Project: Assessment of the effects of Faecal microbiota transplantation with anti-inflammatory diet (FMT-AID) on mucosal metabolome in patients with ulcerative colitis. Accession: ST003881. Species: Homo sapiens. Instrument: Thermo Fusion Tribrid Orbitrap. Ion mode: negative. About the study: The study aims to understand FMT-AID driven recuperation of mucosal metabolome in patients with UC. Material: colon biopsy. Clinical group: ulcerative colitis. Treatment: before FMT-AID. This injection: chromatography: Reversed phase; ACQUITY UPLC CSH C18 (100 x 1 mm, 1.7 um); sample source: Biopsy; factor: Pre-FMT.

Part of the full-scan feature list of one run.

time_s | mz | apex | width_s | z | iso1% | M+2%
681 | 719.5351 | 2.2e4 | 23 | - | - | -
681 | 478.3203 | 1.6e4 | 7 | - | - | -
681 | 788.5241 | 9.7e3 | 27 | - | - | -
681 | 481.2571 | 8.5e3 | 34 | - | - | -
681 | 136.8915 | 7.9e3 | 16 | - | - | -
681 | 114.0559 | 7.3e3 | 23 | - | - | -
681 | 339.1879 | 7.0e3 | 11 | - | - | -
683 | 616.3624 | 6.6e4 | 9 | 1 | 29 | -
683 | 91.0046 | 5.9e4 | 21 | - | - | -
683 | 173.5393 | 5.9e4 | 9 | - | - | -
683 | 322.0943 | 5.0e4 | 9 | - | - | -
683 | 776.5454 | 2.4e4 | 82 | - | - | -
683 | 434.3043 | 2.2e4 | 9 | - | - | -
683 | 325.1960 | 1.6e4 | 32 | - | - | -
683 | 375.2906 | 1.6e4 | 16 | - | - | -
683 | 130.9286 | 1.2e4 | 16 | - | - | -
683 | 715.5117 | 1.2e4 | 48 | - | - | -
683 | 810.5659 | 1.2e4 | 46 | - | - | -
683 | 298.2471 | 1.1e4 | 7 | - | - | -
683 | 807.5863 | 8.6e3 | 23 | - | - | -
683 | 130.9468 | 8.4e3 | 11 | - | - | -
683 | 515.2813 | 7.7e3 | 27 | - | - | -
685 | 524.3359 | 6.3e4 | 9 | 1 | 25 | -
685 | 344.2808 | 2.9e4 | 7 | - | - | -
685 | 438.2710 | 1.2e4 | 60 | - | - | -
685 | 774.5461 | 1.2e4 | 76 | - | - | -
685 | 790.5389 | 1.1e4 | 20 | - | - | -
685 | 250.1450 | 8.2e3 | 18 | - | - | -
685 | 339.2121 | 7.1e3 | 27 | - | - | -
687 | 91.0129 | 3.6e4 | 21 | - | - | -
687 | 297.1627 | 1.1e4 | 18 | - | - | -
688 | 554.3466 | 5.4e4 | 11 | 1 | 24 | -
688 | 536.2087 | 3.7e4 | 9 | - | - | -
688 | 806.5834 | 3.4e4 | 53 | - | - | -
688 | 486.2990 | 3.2e4 | 11 | - | - | -
688 | 566.2416 | 2.1e4 | 9 | - | - | -
688 | 311.2290 | 1.5e4 | 27 | - | - | -
688 | 376.2342 | 1.4e4 | 105 | - | - | -
688 | 414.1357 | 1.3e4 | 7 | - | - | -
688 | 325.2489 | 1.3e4 | 39 | - | - | -
688 | 356.1300 | 1.1e4 | 9 | - | - | -
688 | 249.1134 | 9.4e3 | 34 | - | - | -
688 | 299.2230 | 9.1e3 | 7 | - | - | -
688 | 520.3778 | 8.9e3 | 12 | - | - | -
688 | 720.5388 | 8.6e3 | 16 | - | - | -
688 | 297.2085 | 6.6e3 | 9 | - | - | -
690 | 91.0047 | 5.7e4 | 30 | - | - | -
690 | 436.2660 | 4.0e4 | 7 | - | - | -
690 | 447.2518 | 2.8e4 | 123 | - | - | -
690 | 400.3433 | 2.3e4 | 9 | - | - | -
690 | 409.2724 | 2.0e4 | 14 | - | - | -
690 | 327.2907 | 1.8e4 | 9 | - | - | -
690 | 325.1960 | 1.7e4 | 36 | - | - | -
690 | 325.2172 | 1.7e4 | 7 | - | - | -
690 | 311.1808 | 1.4e4 | 18 | - | - | -
690 | 285.2436 | 1.2e4 | 11 | - | - | -
690 | 325.1176 | 9.1e3 | 18 | - | - | -
690 | 221.0820 | 8.3e3 | 12 | - | - | -
692 | 209.0948 | 8.0e4 | 64 | - | - | -
692 | 468.3096 | 5.7e4 | 9 | - | - | -
692 | 418.2447 | 4.1e4 | 130 | - | - | -
692 | 714.5085 | 2.8e4 | 53 | - | - | -
692 | 199.0976 | 8.3e3 | 48 | - | - | -
694 | 526.3517 | 7.5e4 | 9 | 1 | 27 | -
694 | 700.5295 | 5.5e4 | 55 | 1 | 46 | -
694 | 764.5244 | 5.3e4 | 34 | 1 | 50 | -
694 | 415.2257 | 5.2e4 | 141 | - | - | -
694 | 367.2436 | 4.2e4 | 11 | - | - | -
694 | 736.5295 | 2.0e4 | 75 | - | - | -
694 | 303.2003 | 1.8e4 | 123 | - | - | -
694 | 439.2834 | 1.8e4 | 7 | - | - | -
694 | 326.2702 | 1.3e4 | 7 | - | - | -
694 | 751.5317 | 1.3e4 | 14 | - | - | -
694 | 511.2738 | 9.1e3 | 36 | - | - | -
694 | 570.4662 | 7.7e3 | 16 | - | - | -
694 | 452.2869 | 7.6e3 | 16 | - | - | -
694 | 268.1473 | 7.5e3 | 12 | - | - | -
694 | 109.0293 | 7.5e3 | 21 | - | - | -
696 | 740.5244 | 4.5e4 | 50 | 1 | 47 | -
696 | 497.2950 | 1.9e4 | 108 | - | - | -
696 | 530.3256 | 1.7e4 | 16 | - | - | -
696 | 392.2082 | 1.4e4 | 43 | - | - | -
696 | 342.1993 | 1.3e4 | 121 | - | - | -
696 | 601.3267 | 1.0e4 | 32 | - | - | -
696 | 339.1637 | 8.2e3 | 9 | - | - | -
697 | 509.2883 | 7.4e4 | 142 | - | - | -
697 | 580.4950 | 5.2e4 | 28 | 1 | 36 | -
697 | 556.3313 | 4.4e4 | 92 | - | - | -
697 | 155.0016 | 1.8e4 | 141 | - | - | -
697 | 557.2888 | 1.3e4 | 123 | - | - | -
697 | 300.1524 | 1.3e4 | 133 | - | - | -
697 | 533.2887 | 1.2e4 | 114 | - | - | -
697 | 138.0195 | 1.0e4 | 30 | - | - | -
697 | 541.3208 | 8.3e3 | 18 | - | - | -
697 | 140.0352 | 8.3e3 | 32 | - | - | -
697 | 421.2542 | 8.1e3 | 36 | - | - | -
697 | 339.1879 | 7.2e3 | 16 | - | - | -
697 | 112.0232 | 6.4e3 | 18 | - | - | -
699 | 173.9261 | 4.7e4 | 34 | - | - | -
699 | 129.9362 | 3.3e4 | 12 | - | - | -
699 | 531.2731 | 2.8e4 | 126 | - | - | -
699 | 370.2965 | 2.7e4 | 9 | - | - | -
699 | 750.5288 | 2.5e4 | 25 | - | - | -
699 | 621.3067 | 1.6e4 | 41 | - | - | -
699 | 572.2918 | 1.6e4 | 55 | - | - | -
699 | 872.5644 | 1.2e4 | 39 | - | - | -
699 | 870.5491 | 9.9e3 | 21 | - | - | -
699 | 321.2109 | 9.7e3 | 21 | - | - | -
699 | 596.5262 | 9.1e3 | 16 | - | - | -
699 | 307.1588 | 7.2e3 | 12 | - | - | -
699 | 185.1183 | 7.1e3 | 12 | - | - | -
701 | 522.2839 | 6.7e4 | 149 | - | - | -
701 | 91.0049 | 6.6e4 | 39 | - | - | -
701 | 568.3624 | 4.6e4 | 11 | 1 | 30 | -
701 | 314.1679 | 2.8e4 | 148 | - | - | -
701 | 359.1902 | 2.1e4 | 121 | - | - | -
701 | 249.1531 | 2.0e4 | 132 | - | - | -
701 | 408.2160 | 1.9e4 | 44 | - | - | -
701 | 592.2571 | 1.8e4 | 12 | - | - | -
701 | 462.2798 | 1.3e4 | 7 | - | - | -
701 | 174.9600 | 1.2e4 | 32 | - | - | -
701 | 598.5060 | 1.1e4 | 12 | - | - | -
701 | 657.3319 | 9.1e3 | 14 | - | - | -
701 | 583.5139 | 8.7e3 | 14 | - | - | -
701 | 412.9668 | 7.8e3 | 12 | - | - | -
701 | 666.0601 | 7.6e3 | 16 | - | - | -
703 | 530.2869 | 5.5e4 | 12 | 1 | 23 | -
703 | 265.1566 | 2.1e4 | 37 | - | - | -
703 | 557.3350 | 1.5e4 | 116 | - | - | -
703 | 499.2931 | 1.3e4 | 28 | - | - | -
704 | 492.3097 | 2.7e4 | 12 | - | - | -
704 | 506.3254 | 1.6e4 | 44 | - | - | -
704 | 353.3061 | 1.2e4 | 14 | - | - | -
704 | 381.2319 | 1.1e4 | 85 | - | - | -
704 | 103.0035 | 1.1e4 | 66 | - | - | -
704 | 153.0192 | 6.9e3 | 12 | - | - | -
706 | 412.1925 | 4.3e4 | 12 | - | - | -
706 | 642.3628 | 3.3e4 | 16 | - | - | -
706 | 496.2681 | 2.4e4 | 78 | - | - | -
706 | 353.1427 | 1.9e4 | 9 | - | - | -
706 | 393.2407 | 1.8e4 | 18 | - | - | -
706 | 494.3253 | 1.7e4 | 11 | - | - | -
706 | 311.1098 | 1.1e4 | 18 | - | - | -
706 | 499.3098 | 1.1e4 | 60 | - | - | -
706 | 325.1213 | 9.8e3 | 18 | - | - | -
706 | 527.3055 | 9.7e3 | 25 | - | - | -
706 | 150.9343 | 9.3e3 | 25 | - | - | -
708 | 102.9333 | 3.6e4 | 39 | - | - | -
708 | 174.9606 | 1.7e4 | 34 | - | - | -
708 | 100.9257 | 1.4e4 | 66 | - | - | -
708 | 719.2736 | 1.2e4 | 9 | - | - | -
708 | 548.2979 | 1.0e4 | 11 | - | - | -
710 | 450.2992 | 6.7e4 | 14 | 1 | 25 | -
710 | 595.2893 | 2.9e4 | 149 | 1 | 30 | -
710 | 130.9469 | 2.1e4 | 37 | - | - | -
710 | 197.0092 | 1.8e4 | 96 | - | - | -
710 | 380.1596 | 1.4e4 | 36 | - | - | -
710 | 112.9876 | 1.2e4 | 30 | - | - | -
710 | 174.9524 | 1.0e4 | 14 | - | - | -
710 | 308.9072 | 9.7e3 | 20 | - | - | -
710 | 399.1849 | 9.2e3 | 34 | - | - | -
712 | 322.8869 | 5.8e4 | 30 | - | - | -
712 | 552.3674 | 3.7e4 | 16 | 1 | 32 | -
712 | 160.9768 | 2.5e4 | 60 | - | - | -
712 | 537.3262 | 2.4e4 | 84 | - | - | -
712 | 441.1268 | 2.1e4 | 28 | - | - | -
712 | 455.1425 | 1.9e4 | 23 | - | - | -
712 | 312.9729 | 1.4e4 | 44 | - | - | -
712 | 367.1586 | 1.4e4 | 43 | - | - | -
712 | 117.9362 | 1.2e4 | 41 | - | - | -
712 | 295.1376 | 1.0e4 | 16 | - | - | -
712 | 643.3664 | 9.3e3 | 12 | - | - | -
712 | 427.1112 | 8.7e3 | 18 | - | - | -
713 | 194.9243 | 7.8e4 | 44 | - | - | -
713 | 148.9187 | 4.8e4 | 41 | - | - | -
713 | 302.6337 | 3.3e4 | 25 | 2 | 43 | -
713 | 464.3148 | 3.0e4 | 18 | - | - | -
713 | 419.2398 | 2.7e4 | 16 | - | - | -
713 | 333.1355 | 2.4e4 | 28 | - | - | -
713 | 226.9661 | 2.3e4 | 50 | - | - | -
713 | 324.8825 | 2.2e4 | 30 | - | - | -
713 | 102.9377 | 1.7e4 | 43 | - | - | -
713 | 515.3051 | 1.6e4 | 121 | - | - | -
713 | 130.9602 | 1.5e4 | 46 | - | - | -
713 | 434.8720 | 1.4e4 | 32 | - | - | -
713 | 104.9288 | 1.3e4 | 41 | - | - | -
713 | 196.9219 | 1.3e4 | 39 | - | - | -
713 | 172.9579 | 1.3e4 | 20 | - | - | -
713 | 187.0070 | 1.1e4 | 23 | - | - | -
713 | 578.3467 | 9.4e3 | 46 | - | - | -
713 | 168.0302 | 9.3e3 | 80 | - | - | -
713 | 174.9617 | 8.3e3 | 14 | - | - | -
715 | 379.1562 | 8.0e4 | 28 | - | - | -
715 | 393.1719 | 6.2e4 | 27 | 1 | 22 | -
715 | 453.2319 | 3.5e4 | 76 | 1 | 31 | -
715 | 365.1405 | 3.5e4 | 30 | - | - | -
715 | 90.9941 | 3.3e4 | 41 | - | - | -
715 | 407.1875 | 2.4e4 | 32 | - | - | -
715 | 100.9349 | 2.3e4 | 21 | - | - | -
715 | 148.9389 | 2.0e4 | 41 | - | - | -
